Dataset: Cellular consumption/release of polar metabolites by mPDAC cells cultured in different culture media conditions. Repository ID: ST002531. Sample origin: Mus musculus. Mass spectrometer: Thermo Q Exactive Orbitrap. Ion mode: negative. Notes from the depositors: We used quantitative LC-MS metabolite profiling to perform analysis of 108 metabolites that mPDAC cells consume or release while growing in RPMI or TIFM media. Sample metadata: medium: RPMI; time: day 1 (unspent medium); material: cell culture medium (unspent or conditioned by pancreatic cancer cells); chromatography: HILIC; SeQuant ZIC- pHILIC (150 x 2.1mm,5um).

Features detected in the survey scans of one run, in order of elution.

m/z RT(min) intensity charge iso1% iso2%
340.957 9.46 5.5e4 - - -
463.583 9.46 5.3e4 - - -
204.058 9.48 1.4e5 - - -
138.024 9.48 4.9e4 - - -
115.970 9.48 4.9e4 - - -
115.935 9.48 3.9e4 - - -
260.765 9.48 3.7e4 - - -
137.977 9.48 3.5e4 - - -
206.210 9.48 3.4e4 - - -
166.958 9.48 3.4e4 - - -
74.211 9.48 3.3e4 - - -
98.810 9.48 2.9e4 - - -
108.137 9.48 2.8e4 - - -
74.211 9.48 2.8e4 - - -
74.196 9.48 2.1e4 - - -
326.125 9.49 1.1e5 - - -
96.985 9.49 9.7e4 - - -
134.037 9.49 9.4e4 - - -
424.051 9.49 7.8e4 - - -
83.014 9.49 7.8e4 - - -
197.527 9.49 3.7e4 - - -
91.041 9.49 3.5e4 - - -
138.007 9.49 3.4e4 - - -
93.007 9.49 2.7e4 - - -
294.014 9.49 2.6e4 - - -
166.762 9.49 2.6e4 - - -
215.003 9.51 1.6e5 - - -
94.989 9.51 5.5e4 - - -
94.972 9.51 5.1e4 - - -
90.019 9.51 4.0e4 - - -
187.044 9.51 3.9e4 - - -
223.058 9.51 3.6e4 - - -
85.190 9.51 3.2e4 - - -
74.207 9.51 2.7e4 - - -
268.097 9.53 1.2e5 - - -
335.054 9.53 6.5e4 - - -
332.099 9.53 5.0e4 - - -
88.041 9.53 3.7e4 - - -
98.811 9.53 3.3e4 - - -
384.527 9.53 3.0e4 - - -
105.986 9.53 2.7e4 - - -
125.002 9.55 7.3e4 - - -
206.057 9.55 5.7e4 - - -
335.048 9.55 5.7e4 - - -
195.081 9.55 5.3e4 - - -
753.668 9.55 5.2e4 - - -
174.018 9.55 5.1e4 - - -
159.609 9.55 4.7e4 - - -
224.291 9.55 3.9e4 - - -
121.030 9.55 3.8e4 - - -
264.922 9.55 3.4e4 - - -
93.443 9.55 3.3e4 - - -
72.690 9.55 2.3e4 - - -
195.052 9.57 4.8e4 - - -
203.019 9.57 4.4e4 - - -
188.468 9.57 4.0e4 - - -
316.137 9.57 4.0e4 - - -
320.558 9.57 3.8e4 - - -
469.731 9.57 3.7e4 - - -
205.874 9.57 3.2e4 - - -
109.239 9.57 2.8e4 - - -
301.043 9.57 2.7e4 - - -
85.203 9.57 2.5e4 - - -
215.008 9.59 8.5e4 - - -
141.992 9.59 8.2e4 - - -
299.100 9.59 5.8e4 - - -
172.832 9.59 3.7e4 - - -
90.447 9.59 2.4e4 - - -
86.021 9.59 2.2e4 - - -
125.025 9.61 1.7e5 - - -
215.064 9.61 1.1e5 - - -
276.104 9.61 9.0e4 - - -
321.083 9.61 6.3e4 - - -
212.056 9.61 5.5e4 - - -
469.116 9.61 4.5e4 - - -
115.972 9.61 4.4e4 - - -
168.837 9.61 4.3e4 - - -
179.079 9.61 3.7e4 - - -
85.198 9.61 3.2e4 - - -
263.040 9.61 3.2e4 - - -
104.413 9.61 3.1e4 - - -
181.062 9.63 2.0e5 - - -
96.985 9.63 1.1e5 - - -
165.042 9.63 9.6e4 - - -
179.037 9.63 3.7e4 - - -
389.090 9.63 3.7e4 - - -
125.902 9.63 3.5e4 - - -
463.286 9.63 3.1e4 - - -
638.239 9.63 3.1e4 - - -
395.754 9.63 2.6e4 - - -
75.796 9.63 2.5e4 - - -
381.104 9.65 2.1e5 - - -
179.066 9.65 9.7e4 - - -
245.029 9.65 9.1e4 - - -
142.997 9.65 7.2e4 - - -
340.972 9.65 5.1e4 - - -
91.029 9.65 5.0e4 - - -
541.073 9.65 4.8e4 - - -
277.035 9.65 4.5e4 - - -
169.099 9.65 4.4e4 - - -
138.026 9.65 3.7e4 - - -
80.966 9.65 3.7e4 - - -
99.008 9.65 3.3e4 - - -
192.246 9.65 3.0e4 - - -
277.952 9.65 2.7e4 - - -
201.040 9.67 1.9e5 - - -
105.039 9.67 1.6e5 - - -
153.018 9.67 1.4e5 - - -
194.047 9.67 1.1e5 - - -
239.025 9.67 1.0e5 - - -
257.035 9.67 5.7e4 - - -
107.036 9.67 4.7e4 - - -
85.176 9.67 3.4e4 - - -
194.907 9.67 3.1e4 - - -
81.552 9.67 2.6e4 - - -
365.142 9.69 2.2e5 - - -
123.049 9.69 1.8e5 - - -
129.057 9.69 5.8e4 - - -
569.155 9.69 5.6e4 - - -
335.073 9.69 5.4e4 - - -
99.046 9.69 5.3e4 - - -
405.082 9.69 4.7e4 - - -
284.035 9.69 4.4e4 - - -
184.074 9.69 3.6e4 - - -
148.992 9.69 3.5e4 - - -
85.171 9.69 3.1e4 - - -
125.025 9.71 2.2e5 - - -
225.063 9.71 1.2e5 - - -
445.086 9.71 1.1e5 - - -
385.119 9.71 9.4e4 - - -
462.100 9.71 7.0e4 - - -
130.088 9.71 5.6e4 - - -
87.046 9.71 5.4e4 - - -
282.067 9.71 5.3e4 - - -
216.295 9.71 4.8e4 - - -
552.195 9.71 4.3e4 - - -
99.009 9.71 4.0e4 - - -
275.120 9.71 3.8e4 - - -
238.130 9.71 3.7e4 - - -
197.527 9.71 3.5e4 - - -
133.802 9.71 2.9e4 - - -
74.192 9.71 2.9e4 - - -
88.797 9.71 2.5e4 - - -
553.192 9.73 1.7e5 - - -
149.056 9.73 1.5e5 - - -
83.014 9.73 1.1e5 - - -
136.053 9.73 9.7e4 - - -
227.067 9.73 9.2e4 - - -
205.037 9.73 8.6e4 - - -
464.099 9.73 8.5e4 - - -
249.049 9.73 7.2e4 - - -
73.030 9.73 7.1e4 - - -
215.068 9.73 6.6e4 - - -
239.067 9.73 6.5e4 - - -
97.030 9.73 6.5e4 - - -
417.191 9.73 6.2e4 - - -
287.088 9.73 5.5e4 - - -
384.523 9.73 3.8e4 - - -
124.002 9.73 3.7e4 - - -
97.521 9.73 3.5e4 - - -
340.723 9.73 3.5e4 - - -
188.482 9.73 3.4e4 - - -
128.998 9.73 3.3e4 - - -
140.073 9.73 3.2e4 - - -
88.799 9.73 3.1e4 - - -
90.972 9.73 3.0e4 - - -
201.636 9.73 3.0e4 - - -
103.004 9.73 2.9e4 - - -
113.226 9.73 2.8e4 - - -
78.090 9.73 2.3e4 - - -
81.197 9.73 2.3e4 - - -
347.109 9.75 1.6e5 - - -
356.092 9.75 1.3e5 - - -
159.550 9.75 1.0e5 - - -
424.077 9.75 8.7e4 - - -
335.097 9.75 8.0e4 - - -
753.654 9.75 4.5e4 - - -
166.994 9.75 4.1e4 - - -
89.043 9.75 3.9e4 - - -
586.766 9.75 3.9e4 - - -
103.898 9.75 3.2e4 - - -
97.989 9.75 3.1e4 - - -
86.409 9.75 2.8e4 - - -
309.695 9.75 2.6e4 - - -
123.903 9.77 1.3e5 - - -
372.132 9.77 1.2e5 - - -
115.041 9.77 9.8e4 - - -
203.022 9.77 6.8e4 - - -
554.162 9.77 5.4e4 - - -
256.238 9.77 5.2e4 - - -
329.089 9.77 3.7e4 - - -
206.023 9.77 2.6e4 - - -
71.795 9.77 2.5e4 - - -
113.812 9.77 2.5e4 - - -
93.007 9.77 2.4e4 - - -
85.164 9.77 2.3e4 - - -
75.009 9.79 1.2e5 - - -
535.159 9.79 9.9e4 - - -
555.159 9.79 9.0e4 - - -
159.546 9.79 8.3e4 - - -
